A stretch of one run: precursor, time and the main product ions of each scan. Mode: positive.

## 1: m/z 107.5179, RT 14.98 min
77.0011	76
77.9985	199
78.9969	33
81.9387	72
82.9974	63
86.0064	131
87.0046	1000
87.9278	41
88.9327	268
89.9404	47
90.9025	68
90.9476	138
95.0169	41
96.0088	334
96.0373	36
97.9333	63
99.0045	34
99.9491	77
100.9890	35
104.0213	43
105.0170	32
105.9365	135

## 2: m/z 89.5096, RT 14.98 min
77.9990	174
79.0167	34
81.9381	32
82.9968	49
87.0047	1000

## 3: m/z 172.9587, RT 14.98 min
83.0268	124
84.9590	86
88.9784	83
90.9038	1000
90.9495	270
92.9008	425
97.0672	121
97.9714	138
103.9586	129
107.9556	109
111.9692	52
112.9573	109
113.9620	284
114.9807	75
118.9686	118
128.9545	224
128.9863	95
129.9318	92
129.9577	69
129.9841	101
130.9675	276
130.9985	118
131.9285	241
132.0030	98
133.9278	78
133.9467	66
134.9246	89
141.9584	152
146.9603	55
148.9753	60
149.9413	612
150.0142	106
152.9356	46
154.9940	72
167.9500	75
171.1408	95

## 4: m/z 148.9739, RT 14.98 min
88.9091	139
88.9536	142
88.9823	97
89.9399	274
90.9044	413
90.9288	94
99.9521	160
105.9567	128
106.9696	122
108.9124	66
112.9561	240
113.9641	295
116.9694	219
117.9770	80
122.9693	142
123.9633	194
125.9605	174
126.9770	90
128.0165	104
128.9520	1000
129.9578	83
130.0074	125
130.9667	396
131.9239	111
131.9722	97
133.9603	104
134.9588	125
139.0077	229
139.0318	122
141.9598	111
146.9630	469

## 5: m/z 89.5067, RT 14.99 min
77.9990	286
81.9393	63
82.9979	83
86.0068	40
87.0046	1000
88.0054	63

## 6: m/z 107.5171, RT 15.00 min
77.0012	46
77.9992	164
79.9419	27
81.9376	65
82.9974	34
84.8979	28
86.0075	218
87.0047	1000
88.9335	47
90.9072	27
90.9488	73
92.9033	23
92.9329	20
94.0129	24
95.9372	24
96.0092	446
97.9329	29
97.9563	22
98.9411	23
99.0159	47
99.9484	52
105.0400	23
105.9363	128

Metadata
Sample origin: Homo sapiens
Mass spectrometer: maXis 4G
Preparation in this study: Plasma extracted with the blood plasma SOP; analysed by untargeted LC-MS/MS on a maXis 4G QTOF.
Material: blood plasma
Clinical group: healthy
Study: Nobel twin study blood plasma
